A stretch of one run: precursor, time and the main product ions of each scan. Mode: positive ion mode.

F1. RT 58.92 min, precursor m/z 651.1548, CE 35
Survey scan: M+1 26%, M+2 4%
271.058:100 519.099:61 565.096:4 433.075:4 475.207:3 403.194:2

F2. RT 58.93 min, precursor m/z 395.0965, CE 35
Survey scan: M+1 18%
146.936:100 377.215:19 291.081:14 231.090:9 119.017:6 164.965:4 127.013:3 273.131:2

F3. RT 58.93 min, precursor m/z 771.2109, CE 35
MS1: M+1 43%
271.044:100 301.099:20

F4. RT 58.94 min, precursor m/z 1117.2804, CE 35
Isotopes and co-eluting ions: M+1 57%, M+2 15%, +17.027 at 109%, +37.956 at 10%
617.278:100 569.214:20 599.055:15 449.269:14 580.858:13 491.391:11 518.818:9 587.094:7 599.690:7 1073.170:6 955.713:6 854.314:5 1027.580:4 778.675:4

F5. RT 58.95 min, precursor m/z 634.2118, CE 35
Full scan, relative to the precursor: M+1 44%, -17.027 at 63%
616.349:100 452.773:74 590.390:42 615.566:20 552.531:19 543.106:17 598.646:15 288.856:14 598.045:14 416.352:12 270.920:12 558.541:10 553.610:10 562.513:9 453.505:9 544.172:8 428.673:8 579.369:8 191.183:8 322.195:8 471.672:7 602.242:7 605.933:7 317.323:7 494.414:6 506.282:6 501.564:6 269.949:6 581.291:5 385.939:5 599.403:5 589.228:5 622.228:5 351.371:5 214.181:5 455.400:5

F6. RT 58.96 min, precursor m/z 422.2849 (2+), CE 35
446.300:100 402.260:96 490.344:67 358.242:38 534.338:22 147.070:22 385.161:15 429.232:11 341.232:9 190.910:6 380.922:6 297.205:6 337.135:6 473.143:6 314.260:6 322.841:6 530.333:5 234.867:5 253.221:4 404.180:3 442.301:3 486.279:3 278.897:3 177.103:2 258.655:2 410.810:2

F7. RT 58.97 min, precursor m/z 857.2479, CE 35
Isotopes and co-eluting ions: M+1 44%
519.083:100 270.988:58 839.053:11 433.097:6 609.197:5 591.061:4 313.169:3 821.113:2

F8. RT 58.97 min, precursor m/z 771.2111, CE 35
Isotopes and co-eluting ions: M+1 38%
271.073:100 301.107:11

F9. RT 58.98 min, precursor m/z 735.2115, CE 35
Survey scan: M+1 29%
271.059:100 272.131:54 521.126:37 273.160:33 520.138:26 519.066:24 651.181:12 719.207:12 650.094:8 489.164:6 433.075:5 604.998:4 701.304:4 599.187:4 488.414:4 545.025:3 503.237:3 434.307:3 531.406:3 393.066:3 693.065:3 645.810:2 477.352:2 313.303:2

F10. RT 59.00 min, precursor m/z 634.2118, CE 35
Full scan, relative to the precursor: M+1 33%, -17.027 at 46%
615.941:100 616.645:69 452.900:61 552.148:48 552.788:28 615.323:26 436.243:15 527.401:13 498.606:12 499.363:11 419.248:10 553.544:10 454.420:10 471.141:9 463.011:8 598.148:8 543.967:7 417.026:7 327.226:7 590.205:7 472.419:7 601.573:7 271.006:7 336.129:7 207.078:7 289.162:6 599.346:6 572.425:6 545.265:5 333.218:5 546.390:5 475.159:4 380.267:4 301.370:4 457.654:4 543.205:4

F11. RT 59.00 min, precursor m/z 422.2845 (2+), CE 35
446.224:100 402.204:83 490.233:66 534.333:31 358.212:26 147.051:25 385.259:12 341.273:11 429.114:10 336.981:7 314.109:7 190.751:7 380.948:7 473.159:6 297.167:6 442.299:5 253.152:4 486.284:4 234.983:4 322.810:4 278.740:4 404.262:2 578.252:2 208.939:2 132.996:2

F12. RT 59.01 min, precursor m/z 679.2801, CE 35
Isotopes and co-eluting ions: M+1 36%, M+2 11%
531.169:100 549.184:70 513.281:66 661.271:62 603.379:37 437.265:17 315.001:17 530.526:15 311.143:13 455.201:13 643.240:12 647.226:11 409.325:10 427.285:10 585.307:10 327.226:10 660.518:9 345.200:8 309.095:6 211.023:6 301.120:5 429.076:5 629.214:5 383.241:5 457.149:5 271.052:5 413.125:4 389.135:4 205.077:4 393.263:4 431.108:4 411.091:4 369.166:3 532.090:3 495.334:3 391.235:3

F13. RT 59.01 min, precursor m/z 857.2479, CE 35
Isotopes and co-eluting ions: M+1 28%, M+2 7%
519.184:100 271.062:70 609.139:10 839.324:9 433.143:8 475.055:4

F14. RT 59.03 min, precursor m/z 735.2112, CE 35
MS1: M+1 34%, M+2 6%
271.056:100 519.162:55 649.227:6 487.092:5 433.034:4 475.202:3 717.116:3

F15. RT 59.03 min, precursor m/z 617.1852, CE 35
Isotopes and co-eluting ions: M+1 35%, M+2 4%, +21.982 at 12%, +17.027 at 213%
599.303:100 573.149:36 585.128:23 405.310:21 455.179:20 531.157:18 519.215:15 600.115:14 472.966:14 532.415:14 308.876:13 575.287:10 397.019:10 607.882:9 545.320:9 563.268:8 237.023:8 539.417:8 513.412:8 550.910:8 581.748:7 256.983:7 479.358:7 571.444:7 485.402:7 529.197:6 367.264:6 594.659:5 349.166:5 469.450:5 559.199:5 542.471:5 537.393:5 593.280:5 447.374:5 267.216:5

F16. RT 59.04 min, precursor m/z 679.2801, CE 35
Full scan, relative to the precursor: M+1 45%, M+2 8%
531.113:100 661.088:53 549.156:52 513.336:49 603.225:35 643.318:15 437.151:14 455.253:12 327.172:11 315.095:9 311.157:8 427.293:8 647.338:8 383.389:7 585.260:7 431.271:6 411.276:6 495.367:6 548.545:6 409.045:6 345.241:5 271.136:5 211.016:4 457.242:4 203.252:4 309.018:4 415.260:4 433.208:4 512.510:4 369.111:4 449.308:3 221.126:3 245.076:3 401.359:3 429.259:3 207.068:3

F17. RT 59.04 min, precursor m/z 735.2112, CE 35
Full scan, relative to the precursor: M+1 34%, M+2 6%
271.142:100 272.194:53 520.092:51 519.086:31 650.060:8 487.106:5 432.867:4 434.074:4 717.999:3 649.053:3 475.273:3 488.327:3 476.160:2

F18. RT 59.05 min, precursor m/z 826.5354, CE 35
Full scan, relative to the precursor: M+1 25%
517.156:100 469.106:94 425.225:88 442.393:75 366.700:60 424.511:57 380.868:52 310.098:52 309.278:50 677.031:49 808.250:47 271.022:41 556.369:41 397.948:33 486.306:32 513.096:32 618.431:28 385.301:27 341.216:22 367.393:20 530.479:18 732.410:18 562.266:17 578.243:16 692.602:16 283.964:16 728.775:15 636.668:14 336.819:13 798.239:13 782.337:12 411.134:12 292.939:11 354.108:11 652.434:11 351.434:11

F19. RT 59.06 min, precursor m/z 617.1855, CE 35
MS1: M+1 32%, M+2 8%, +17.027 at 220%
599.062:100 585.512:25 453.006:20 571.196:17 311.164:17 454.811:14 573.212:14 581.176:13 265.292:13 466.221:12 485.258:10 404.977:10 601.258:9 450.891:8 301.304:8 189.130:7 368.974:7 580.329:7 535.315:7 397.049:7 499.481:6 435.063:5 419.154:5 459.286:5 411.296:5 551.162:4 355.387:4 253.105:4 321.999:4 533.142:4 462.277:4 209.137:4 373.374:4 385.393:4 387.005:4 470.843:3

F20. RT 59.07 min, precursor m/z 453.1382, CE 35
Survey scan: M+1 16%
147.034:100 435.140:37 351.155:28 309.057:19 291.213:12 255.211:10 186.960:9 271.092:9 165.087:6 393.401:5 395.094:5 168.976:5 417.446:4 333.243:4 391.915:3 390.978:3 281.165:3 231.197:3 227.202:3 273.109:3 251.269:3 213.131:3 337.103:3 211.137:2 191.170:2 323.916:2 288.720:2 369.059:2 416.650:2 389.807:2 437.304:2

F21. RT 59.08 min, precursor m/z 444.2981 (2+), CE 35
490.366:100 402.302:72 429.312:53 534.258:42 146.992:36 358.135:21 341.219:21 385.146:21 473.106:14 427.166:14 190.902:12 578.306:9 366.773:9 486.343:8 424.853:7 297.083:6 336.906:6 221.128:6 530.278:6 278.969:5 133.020:5 428.519:5 264.935:4 380.725:4 234.878:4 314.154:4 426.380:4 517.376:4 209.182:4 411.209:4 177.005:3 309.300:3 398.340:3 322.270:3 322.986:2 253.174:2

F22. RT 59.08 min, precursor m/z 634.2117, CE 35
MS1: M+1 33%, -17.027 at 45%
617.112:100 255.145:32 503.163:25 553.633:17 603.211:11 599.343:11 554.370:9 591.136:9 573.301:8 453.072:8 501.089:6 552.678:5 618.731:4 575.185:4 549.262:4 271.076:4 561.220:4 417.454:4 484.348:3 369.307:3 479.067:3 617.821:3 451.327:3 288.251:3 604.927:2 610.227:2 587.274:2 470.044:2 521.090:2 413.394:2 405.272:2 606.949:2

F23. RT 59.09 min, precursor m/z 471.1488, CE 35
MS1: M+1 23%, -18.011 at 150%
453.044:100 435.351:28 369.288:25 396.998:19 282.946:18 425.216:17 448.771:16 275.114:15 381.223:15 317.219:13 327.207:12 305.135:12 413.252:12 443.136:12 437.018:11 309.136:11 441.367:11 389.240:11 289.687:10 301.729:10 320.940:8 353.932:8 429.672:8 455.303:8 154.200:7 371.321:7 422.951:7 417.380:7 315.144:7 383.130:7 390.189:6 430.444:6 252.739:6 313.307:6 205.166:5 453.759:5

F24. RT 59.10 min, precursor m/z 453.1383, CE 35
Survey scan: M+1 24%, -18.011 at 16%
147.062:100 435.304:31 351.174:23 309.134:17 291.138:15 231.228:10 255.064:8 395.236:7 191.003:6 271.015:5 273.229:5 252.947:4 289.304:4 187.052:4 234.923:4 381.182:3 348.798:3 393.388:3 168.877:3 407.214:3 389.245:3 213.086:3 425.517:3 399.191:3 363.441:3 204.810:2 199.218:2

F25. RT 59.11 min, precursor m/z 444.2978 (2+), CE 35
490.351:100 534.362:63 402.199:61 429.226:53 147.061:33 358.319:18 385.148:16 473.161:14 578.301:11 427.221:10 424.962:10 530.372:9 278.971:9 322.981:8 191.076:8 341.272:8 486.418:7 337.016:6 297.236:6 234.880:6 253.249:5 381.103:5 177.025:5 314.148:4 426.048:4 175.028:4 366.759:4 574.190:4 132.938:4 265.058:3 352.799:3 236.324:3 411.063:3 517.172:3 435.517:3 469.056:2

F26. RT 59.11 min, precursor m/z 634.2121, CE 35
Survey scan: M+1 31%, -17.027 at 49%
617.263:100 591.198:42 255.031:37 553.026:26 503.101:24 573.265:20 453.014:18 553.993:15 599.097:12 275.275:10 603.438:9 271.050:8 549.562:8 587.375:8 601.943:7 453.666:7 455.183:7 337.134:7 569.346:6 510.886:6 375.162:6 301.363:6 539.844:6 488.365:5 287.231:5 555.274:5 578.533:5 361.042:5 625.929:5 421.402:5 419.248:4 284.914:4 234.937:4 303.203:3 575.390:3 556.887:3

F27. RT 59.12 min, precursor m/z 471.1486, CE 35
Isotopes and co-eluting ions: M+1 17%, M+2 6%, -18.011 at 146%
453.198:100 435.294:23 388.728:20 389.878:17 413.082:16 160.952:14 397.308:14 461.972:14 407.199:12 192.013:12 452.490:9 266.769:9 427.307:8 428.408:8 313.260:8 221.233:7 411.304:7 443.332:7 345.134:7 281.149:7 282.915:6 425.388:6 147.136:6 439.513:6 446.692:6 454.334:5 395.372:5 321.208:5 340.702:5 262.931:5 237.061:4 300.901:4 309.150:4 337.174:4 288.821:4 456.411:4

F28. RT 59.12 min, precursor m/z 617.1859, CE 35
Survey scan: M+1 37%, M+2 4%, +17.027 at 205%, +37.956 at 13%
600.256:100 574.208:70 537.306:47 584.592:32 586.251:25 526.894:16 588.395:16 281.258:15 466.925:15 555.900:13 405.256:13 406.059:13 602.042:12 320.037:12 211.032:11 568.328:10 599.315:10 517.394:10 458.158:9 587.462:9 455.336:9 352.295:9 581.900:9 411.809:8 552.579:8 524.143:8 442.436:7 444.182:7 295.274:7 579.983:6 423.061:6 576.685:6 383.086:6 437.322:5 453.865:5 543.483:5

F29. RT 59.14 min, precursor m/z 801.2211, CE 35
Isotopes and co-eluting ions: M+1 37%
301.094:100 286.061:9

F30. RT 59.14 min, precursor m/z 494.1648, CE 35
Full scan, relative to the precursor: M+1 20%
330.084:100 348.142:32 186.036:22 268.174:19 312.177:17 168.064:15 250.124:6 432.180:6 294.058:5 204.874:5 187.072:5 350.218:5 270.157:5 286.065:4 147.009:4 476.340:4 168.994:4 209.057:3 150.075:3 475.657:3 291.178:2 345.309:2 414.146:2

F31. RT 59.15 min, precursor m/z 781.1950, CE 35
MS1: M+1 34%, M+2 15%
519.141:100 271.142:84 533.133:7 433.163:7 695.038:5 763.350:4 475.111:3

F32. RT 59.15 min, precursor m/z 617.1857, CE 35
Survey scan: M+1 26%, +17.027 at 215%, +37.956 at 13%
600.384:100 574.269:44 406.073:21 437.294:17 599.624:16 447.207:13 601.378:13 537.341:13 527.960:13 453.064:12 496.439:12 314.894:12 484.422:11 608.311:11 552.201:11 519.053:11 424.333:11 564.015:11 428.207:10 434.264:9 280.279:9 180.959:8 238.122:7 253.063:7 424.979:7 481.111:7 545.456:6 456.270:6 587.535:6 213.133:6 494.270:6 228.802:5 270.955:5 433.404:5 335.147:5 318.951:5

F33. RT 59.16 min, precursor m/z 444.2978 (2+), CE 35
490.232:100 534.247:56 402.217:56 429.151:42 147.001:37 578.356:31 358.201:20 385.203:17 491.277:17 341.193:13 535.315:10 190.815:9 380.942:8 427.236:8 297.155:7 426.268:7 473.177:7 322.821:7 424.995:7 403.251:7 278.729:6 253.131:5 486.228:5 314.242:5 622.317:5 430.229:5 366.854:5 517.199:5 574.407:5 530.191:4 234.931:4 265.180:4 131.092:4 309.043:3 292.889:3 336.747:3

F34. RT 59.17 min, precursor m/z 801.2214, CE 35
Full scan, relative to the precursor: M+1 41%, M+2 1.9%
301.064:100 286.063:8

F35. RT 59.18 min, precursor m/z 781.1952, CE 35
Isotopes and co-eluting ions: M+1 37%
519.095:100 271.037:63 433.161:4 475.040:4 533.268:4

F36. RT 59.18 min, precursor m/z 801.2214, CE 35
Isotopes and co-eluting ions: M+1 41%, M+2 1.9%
301.072:100 302.042:51 286.054:10 287.116:5 257.997:2

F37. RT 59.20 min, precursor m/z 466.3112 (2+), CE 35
490.251:100 446.262:85 534.317:66 578.402:33 402.307:30 473.171:18 385.224:14 147.008:14 358.301:13 429.253:12 517.104:12 341.103:9 530.435:8 574.224:6 190.423:5 448.313:4 622.592:4 486.247:4 297.268:4 323.025:3 336.959:3 234.661:3 176.964:3 175.076:3 381.134:3 308.914:2 191.145:2 491.113:2 265.165:2 280.452:2 425.072:2

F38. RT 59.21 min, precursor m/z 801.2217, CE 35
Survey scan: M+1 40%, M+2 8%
301.085:100 302.100:48 286.076:10 287.098:3 258.080:2

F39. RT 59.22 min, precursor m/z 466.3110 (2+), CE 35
490.316:100 446.226:93 534.200:75 402.264:30 578.304:24 473.157:22 146.940:21 429.201:13 358.235:11 517.319:9 385.197:9 341.121:6 530.279:6 234.904:6 622.482:5 296.999:4 424.510:4 447.443:4 278.812:3 309.147:3 448.326:3 561.110:3 265.010:3 314.124:2 574.353:2 323.113:2 231.131:2

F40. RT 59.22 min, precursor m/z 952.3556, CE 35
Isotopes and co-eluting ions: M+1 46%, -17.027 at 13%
772.225:100 271.171:85 801.383:82 790.380:74 533.976:65 451.383:62 833.971:55 607.169:52 934.370:37 874.040:37 706.621:37 840.156:35 329.194:34 462.282:27

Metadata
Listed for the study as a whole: Petroselinum crispum, blank sample
Mass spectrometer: LTQ-FT (Thermo Fisher Scientific)
Sample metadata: treatment: greenhouse grown, 15N labeled; tissue: shoot; cultivar: Paramount; organism: Petroselinum crispum
Title: LC-MS analysis of parsley
Accession: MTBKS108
